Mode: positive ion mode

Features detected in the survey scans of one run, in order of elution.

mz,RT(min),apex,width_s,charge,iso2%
771.067,2.60,1.0e4,2,-,-
578.304,2.60,8.6e3,3,2,-
578.430,2.60,8.3e3,3,-,-
679.070,2.60,7.2e3,1,-,-
679.209,2.60,6.6e3,2,-,-
661.204,2.60,6.5e3,3,-,-
993.702,2.60,6.4e3,2,-,-
578.554,2.60,6.0e3,2,-,-
924.676,2.60,5.3e3,2,-,-
627.830,2.60,5.3e3,2,3,-
828.754,2.60,5.1e3,2,-,-
678.928,2.60,4.6e3,2,-,-
924.475,2.60,4.1e3,2,-,-
924.878,2.60,4.1e3,3,-,-
715.357,2.60,3.9e3,2,-,-
777.059,2.60,3.6e3,2,-,-
710.220,2.61,2.6e4,2,-,-
709.795,2.61,2.3e4,2,1,-
828.088,2.61,2.3e4,2,-,-
827.924,2.61,1.6e4,2,3,-
828.423,2.61,1.6e4,2,-,-
710.365,2.61,1.5e4,2,-,-
660.627,2.61,1.4e4,3,-,-
770.565,2.61,1.3e4,2,3,-
452.730,2.61,1.2e4,3,2,-
621.317,2.61,1.1e4,2,-,-
621.447,2.61,9.4e3,2,-,-
709.653,2.61,9.1e3,2,1,-
621.570,2.61,8.4e3,2,-,-
710.506,2.61,7.8e3,3,-,-
993.505,2.61,7.8e3,2,-,-
621.195,2.61,7.4e3,2,2,-
670.923,2.61,7.4e3,2,-,-
578.179,2.61,7.3e3,2,2,-
782.573,2.61,6.9e3,2,-,-
671.067,2.61,6.8e3,2,-,-
660.483,2.61,6.4e3,2,1,-
827.751,2.61,6.0e3,2,-,-
792.079,2.61,5.9e3,2,-,-
671.212,2.61,5.2e3,2,-,-
661.343,2.61,4.7e3,3,-,-
792.250,2.61,4.6e3,2,-,-
782.405,2.61,4.6e3,2,3,-
993.907,2.61,4.5e3,2,-,-
679.354,2.61,4.5e3,2,-,-
749.392,2.61,4.4e3,3,3,-
621.073,2.61,4.2e3,2,-,-
715.499,2.61,3.8e3,2,-,-
834.244,2.61,3.7e3,2,3,-
448.188,2.61,1.5e4,2,3,-
671.778,2.61,5.1e3,2,2,-
642.484,2.61,4.5e3,2,-,-
834.418,2.61,4.2e3,3,-,-
642.335,2.61,3.5e3,3,-,-
373.214,2.62,1.2e4,2,2,-
261.795,2.62,8.5e3,2,-,-
745.416,2.62,2.8e4,2,1,7
392.187,2.62,1.6e4,2,2,-
373.218,2.62,1.3e4,3,2,-
442.591,2.62,5.4e3,2,3,-
177.137,2.62,4.1e3,6,-,-
456.845,2.63,6.0e3,2,-,-
456.646,2.63,5.8e3,2,-,-
457.046,2.63,4.8e3,3,-,-
570.805,2.63,4.5e3,2,-,-
343.235,2.63,5.4e3,2,2,-
733.845,2.64,8.3e3,2,2,-
502.217,2.64,5.8e3,2,3,-
677.642,2.64,4.7e3,3,-,-
677.495,2.64,4.1e3,2,-,-
494.772,2.64,5.0e3,3,-,-
190.089,2.65,7.7e3,2,-,-
366.901,2.65,6.6e3,2,3,-
617.914,2.65,3.6e3,2,-,-
495.265,2.65,6.1e3,2,-,-
391.945,2.65,4.1e3,2,-,-
205.092,2.66,4.4e3,2,-,-
594.512,2.66,3.9e3,2,-,-
409.183,2.67,1.7e4,2,1,-
593.910,2.67,1.4e4,2,-,-
594.107,2.67,1.2e4,2,-,-
519.767,2.67,6.0e3,2,2,-
742.130,2.67,5.7e3,2,-,-
218.974,2.67,4.6e3,8,-,-
495.091,2.67,4.1e3,2,3,-
494.022,2.67,1.0e4,2,2,-
494.271,2.67,9.8e3,2,-,-
594.308,2.67,6.6e3,3,-,-
667.345,2.67,6.2e3,2,-,-
658.350,2.67,5.7e3,2,3,-
218.977,2.67,4.6e3,6,-,-
604.302,2.67,4.4e3,2,-,-
699.355,2.68,1.1e4,2,2,-
667.093,2.68,7.3e3,2,2,-
699.099,2.68,7.2e3,2,2,-
658.357,2.68,5.4e3,3,3,-
666.842,2.68,4.5e3,2,-,-
218.151,2.68,6.5e3,53,-,-
257.975,2.68,5.4e3,10,-,-
176.554,2.68,5.3e3,39,-,-
577.350,2.68,4.1e3,2,-,-
272.186,2.69,1.8e4,2,1,-
605.308,2.69,1.1e4,2,2,-
215.125,2.69,8.5e3,3,-,-
627.291,2.69,6.7e3,3,2,-
616.298,2.69,4.7e3,2,2,-
399.125,2.69,4.4e3,2,-,-
417.450,2.69,4.4e3,2,-,-
328.159,2.69,2.1e4,2,2,-
543.616,2.69,1.6e4,2,3,-
450.500,2.69,1.1e4,3,-,-
450.250,2.69,1.1e4,3,2,-
219.108,2.69,9.7e3,2,-,-
272.936,2.69,7.5e3,2,-,-
246.170,2.69,7.2e3,2,-,-
306.146,2.69,4.6e3,2,-,-
336.194,2.69,4.6e3,2,-,-
599.999,2.69,4.5e3,3,3,-
417.703,2.69,3.8e3,2,-,-
402.235,2.70,1.5e4,2,-,-
639.340,2.70,4.4e3,2,-,-
423.160,2.70,4.0e3,2,-,-
429.169,2.70,2.4e4,2,-,-
766.366,2.70,1.4e4,3,-,-
147.091,2.70,1.3e4,4,1,-
787.368,2.70,1.3e4,2,-,-
630.099,2.70,8.3e3,2,-,-
759.769,2.70,8.2e3,2,-,-
787.116,2.70,8.0e3,2,2,-
793.380,2.70,7.4e3,3,-,-
177.951,2.70,5.8e3,4,-,-
630.299,2.70,5.7e3,2,-,-
830.592,2.70,5.6e3,2,-,-
630.499,2.70,4.4e3,2,-,-
763.367,2.70,4.1e3,2,-,-
830.199,2.70,4.0e3,3,-,-
236.070,2.70,3.7e3,13,-,-
948.208,2.71,3.2e4,2,2,-
758.573,2.71,2.9e4,2,1,-
948.965,2.71,1.8e4,2,-,-
766.561,2.71,1.8e4,2,-,-
506.623,2.71,1.5e4,2,3,-
766.359,2.71,1.5e4,3,1,-
766.761,2.71,1.4e4,2,-,-
766.964,2.71,9.3e3,2,-,-
957.947,2.71,8.6e3,2,-,-
393.758,2.71,6.6e3,2,-,-
957.693,2.71,6.4e3,2,2,-
766.158,2.71,5.9e3,3,-,-
330.201,2.71,5.7e3,2,-,-
767.159,2.71,5.6e3,2,-,-
830.398,2.71,5.4e3,3,-,-
638.970,2.71,5.1e3,2,-,-
629.897,2.71,5.0e3,2,-,-
763.564,2.71,4.8e3,2,-,-
958.451,2.71,4.7e3,2,-,-
773.952,2.71,4.2e3,1,-,-
638.801,2.71,4.1e3,2,-,-
915.447,2.71,4.0e3,2,-,-
830.796,2.71,3.9e3,2,-,-
953.949,2.71,3.6e3,2,-,-
948.954,2.71,1.4e4,3,-,-
947.968,2.71,1.4e4,2,-,-
755.366,2.71,3.7e3,2,-,-
749.122,2.72,1.2e4,2,2,-
402.744,2.72,3.9e3,2,-,-
749.371,2.72,1.7e4,2,2,-
511.758,2.72,9.0e3,1,2,-
279.096,2.72,7.9e3,4,-,-
517.260,2.72,7.6e3,3,2,-
535.284,2.72,5.8e3,2,-,-
640.327,2.72,5.2e3,3,2,-
357.192,2.72,5.2e3,2,3,-
573.301,2.72,5.1e3,2,-,-
486.588,2.72,4.9e3,2,-,-
681.673,2.72,4.6e3,2,3,-
583.701,2.72,4.6e3,2,-,-
583.899,2.72,3.6e3,1,-,-
516.310,2.73,2.8e4,2,2,-
506.270,2.73,9.8e3,3,2,-
511.506,2.73,9.1e3,2,2,-
320.724,2.73,3.9e3,2,-,-
491.932,2.73,1.9e4,2,3,-
737.390,2.73,7.2e3,2,2,-
495.278,2.73,5.0e3,3,2,-
504.581,2.74,5.8e3,2,-,-
530.309,2.74,5.2e3,2,2,-
622.804,2.74,4.5e3,3,-,-
478.238,2.74,1.8e4,3,2,-
478.489,2.74,1.6e4,2,-,-
413.882,2.74,6.3e3,2,-,-
557.265,2.74,4.1e3,3,1,-
354.208,2.74,3.9e3,2,-,-
538.530,2.75,9.9e3,2,2,-
400.585,2.75,7.9e3,2,3,-
637.309,2.75,6.9e3,2,3,-
227.106,2.75,5.3e3,2,-,-
218.974,2.75,4.6e3,5,-,-
453.209,2.75,2.1e4,2,1,-
538.781,2.75,1.0e4,2,2,-
432.494,2.75,9.4e3,1,-,-
437.448,2.75,8.6e3,1,-,-
300.198,2.76,1.3e4,3,2,-
263.138,2.76,7.5e3,2,-,-
360.237,2.76,5.6e3,3,-,-
343.130,2.76,8.6e3,2,-,-
688.771,2.76,4.9e3,2,2,-
397.226,2.78,1.5e4,2,2,-
492.650,2.78,1.2e4,2,-,-
492.451,2.78,8.7e3,2,-,-
492.850,2.78,7.1e3,2,-,-
615.560,2.78,7.0e3,2,-,-
525.783,2.78,4.6e3,2,-,-
493.051,2.78,4.2e3,2,-,-
248.223,2.78,1.7e4,1,1,-
615.304,2.78,6.5e3,2,-,-
442.925,2.79,1.7e4,2,3,-
663.884,2.79,7.7e3,2,2,-
441.788,2.79,4.7e3,2,2,-
882.560,2.79,4.5e3,2,1,-
456.233,2.79,3.8e3,3,-,-
473.195,2.79,1.6e4,2,1,-
481.746,2.79,5.6e3,2,-,-
455.579,2.79,3.9e3,2,-,-
446.258,2.80,2.4e4,2,1,9
273.951,2.80,5.9e3,3,-,-
481.496,2.80,5.5e3,2,-,-
245.135,2.80,5.3e3,3,-,-
429.232,2.80,4.3e3,2,-,-
462.258,2.80,1.1e4,1,-,-
443.601,2.80,6.7e3,3,3,-
609.295,2.80,6.5e3,2,-,-
218.977,2.80,4.3e3,6,-,-
305.153,2.81,4.2e3,2,-,-
548.128,2.81,4.1e3,3,-,-
548.326,2.81,4.0e3,2,-,-
255.945,2.82,1.4e4,11,-,-
272.933,2.82,7.9e3,9,-,-
709.619,2.82,5.0e3,2,-,-
273.095,2.82,3.8e3,3,-,-
513.300,2.83,6.3e3,2,-,-
695.040,2.83,5.5e3,2,3,-
358.729,2.83,4.8e3,2,2,-
476.528,2.83,2.0e4,2,-,-
481.486,2.83,8.8e3,1,-,-
231.907,2.83,5.8e3,9,-,-
498.944,2.83,5.7e3,2,3,-
513.052,2.83,5.2e3,3,2,-
497.234,2.84,2.6e4,2,1,-
249.117,2.84,6.7e3,2,-,-
235.458,2.84,1.8e4,2,-,-
86.096,2.84,5.9e3,3,-,-
257.161,2.85,1.4e4,3,-,-
590.306,2.86,7.0e3,2,2,-
538.529,2.86,6.9e3,2,2,-
565.607,2.86,1.8e4,2,3,-
538.277,2.86,6.2e3,2,-,-
554.268,2.86,5.3e3,2,-,-
433.947,2.86,4.8e3,2,-,-
566.606,2.86,3.6e3,2,3,-
594.612,2.87,7.1e3,2,3,-
519.302,2.87,4.6e3,2,3,-
554.595,2.87,4.2e3,2,3,-
407.138,2.87,3.7e3,1,-,-
517.222,2.87,8.7e3,2,-,-
469.755,2.87,6.0e3,2,-,-
501.605,2.87,5.5e3,2,3,-
469.500,2.87,5.3e3,2,2,-
473.259,2.87,4.4e3,2,-,-
393.200,2.88,2.6e4,2,2,-
393.452,2.88,2.2e4,2,-,-
520.804,2.88,2.0e4,2,2,-
523.933,2.88,1.3e4,2,3,-
516.313,2.88,1.1e4,2,-,-
416.227,2.88,3.6e3,3,-,-
126.994,2.89,4.6e3,3,-,-
452.277,2.89,4.1e3,2,-,-
279.092,2.89,8.1e3,10,-,-
637.866,2.89,6.5e3,3,2,-
681.380,2.90,1.4e4,3,2,-
467.238,2.90,4.1e3,3,3,-
475.327,2.90,3.9e3,2,-,-
692.364,2.90,3.8e3,3,2,-
462.742,2.90,9.9e3,2,-,-
467.243,2.90,5.0e3,3,3,-
703.364,2.90,4.4e3,2,2,-
434.232,2.90,4.0e3,2,-,-
696.348,2.90,3.9e3,1,3,-
541.262,2.91,2.6e4,2,1,13
520.565,2.91,2.2e4,2,-,-
271.131,2.91,9.5e3,2,-,-
525.521,2.91,7.0e3,2,-,-
224.072,2.91,6.3e3,2,-,-
273.951,2.91,5.5e3,3,-,-
167.549,2.91,5.1e3,95,-,-
572.814,2.92,1.6e4,2,2,-
394.862,2.93,8.6e3,2,3,-
583.802,2.93,5.9e3,2,2,-
591.786,2.93,5.7e3,2,2,-
564.318,2.93,1.1e4,1,2,-
471.258,2.93,7.7e3,2,-,-
304.213,2.93,6.7e3,2,-,-
471.009,2.93,6.1e3,3,-,-
218.974,2.93,4.4e3,7,-,-
631.375,2.93,3.5e3,2,-,-
626.147,2.94,5.0e3,2,-,-
626.347,2.94,3.8e3,2,-,-
506.760,2.94,3.9e3,2,-,-
534.311,2.95,3.1e4,2,1,-
255.945,2.95,1.4e4,4,-,-
554.065,2.95,6.8e3,2,2,-
553.813,2.95,5.3e3,2,-,-
400.243,2.95,4.1e3,2,3,-
443.455,2.95,4.0e3,2,-,-
599.838,2.95,1.4e4,2,-,-
412.875,2.95,3.6e3,3,3,-
600.350,2.96,7.6e3,3,2,-
394.227,2.96,5.2e3,2,3,-
257.979,2.96,4.6e3,3,-,-
382.144,2.97,4.6e3,2,-,-
585.287,2.97,2.1e4,2,1,12
564.601,2.97,1.9e4,1,-,-
293.143,2.97,1.2e4,2,2,-
569.559,2.97,4.9e3,1,-,-
296.151,2.97,4.2e3,2,-,-
276.126,2.98,1.1e4,2,-,-
612.332,2.98,1.4e4,2,-,-
272.933,2.98,8.1e3,4,-,-
325.645,2.98,4.8e3,2,-,-
441.292,2.98,4.5e3,3,-,-
89.507,2.98,3.8e3,101,-,-
459.482,2.99,1.2e4,2,-,-
459.731,2.99,6.4e3,2,-,-
611.969,2.99,4.9e3,2,-,-
666.545,2.99,4.6e3,1,-,-
374.226,2.99,3.8e3,2,-,-
666.343,3.00,4.1e3,4,-,-
134.097,3.00,8.7e3,1,-,-
241.130,3.00,6.1e3,2,-,-
702.694,3.00,4.8e3,2,3,-
616.663,3.01,5.2e3,2,3,-
265.223,3.01,4.8e3,2,-,-
583.293,3.01,2.1e4,2,1,-
578.337,3.01,1.9e4,2,1,-
331.091,3.01,1.1e4,3,-,-
176.554,3.01,5.2e3,45,-,-
218.974,3.01,4.0e3,4,-,-
316.055,3.02,2.6e4,1,-,-
198.940,3.02,2.0e4,1,-,-
188.920,3.02,1.8e4,1,-,-
273.955,3.02,1.2e4,21,-,-
231.907,3.02,1.1e4,31,-,-
151.035,3.02,9.7e3,81,-,-
229.143,3.02,5.0e3,5,-,-
216.951,3.02,4.6e3,8,-,-
272.936,3.02,8.1e3,2,-,-
508.024,3.02,5.1e3,2,-,-
255.945,3.03,1.5e4,16,-,-
783.850,3.03,9.3e3,2,2,-
652.365,3.03,6.4e3,3,-,-
535.554,3.03,4.5e3,2,3,-
563.538,3.03,3.6e3,2,-,-
591.357,3.03,1.9e4,2,1,-
629.313,3.03,1.5e4,2,1,12
315.158,3.03,1.3e4,2,-,-
307.174,3.03,9.1e3,2,2,-
608.637,3.03,7.3e3,1,-,-
296.184,3.03,7.1e3,2,2,-
318.164,3.03,6.1e3,2,-,-
472.767,3.03,5.5e3,2,2,-
553.950,3.04,3.5e3,2,-,-
536.241,3.04,6.7e3,2,2,-
419.229,3.05,3.9e3,2,-,-
255.010,3.05,3.8e3,48,-,-
646.844,3.05,1.2e4,2,2,-
444.216,3.05,3.6e3,2,3,-
478.297,3.06,4.6e3,3,2,-
645.327,3.06,3.8e3,2,1,-
540.042,3.06,5.4e3,2,-,-
539.790,3.06,4.3e3,2,-,-
549.287,3.06,4.1e3,1,-,-
551.697,3.07,4.8e3,2,-,-
627.321,3.08,1.0e4,2,1,-
622.365,3.08,8.9e3,2,1,-
491.943,3.08,8.9e3,2,3,-
484.246,3.08,6.2e3,2,-,-
491.732,3.08,5.2e3,2,-,-
556.989,3.09,2.7e4,2,3,-
427.482,3.09,6.5e3,3,2,-
427.735,3.09,6.2e3,2,-,-
491.258,3.09,5.9e3,2,3,-
569.638,3.09,5.7e3,2,3,-
834.976,3.09,5.2e3,3,2,-
329.187,3.09,1.4e4,2,2,-
318.196,3.09,1.3e4,2,2,-
337.169,3.09,1.1e4,2,2,-
326.708,3.09,9.2e3,2,2,-
635.383,3.09,7.8e3,2,-,-
673.337,3.09,7.6e3,2,-,-
654.415,3.09,7.1e3,2,-,-
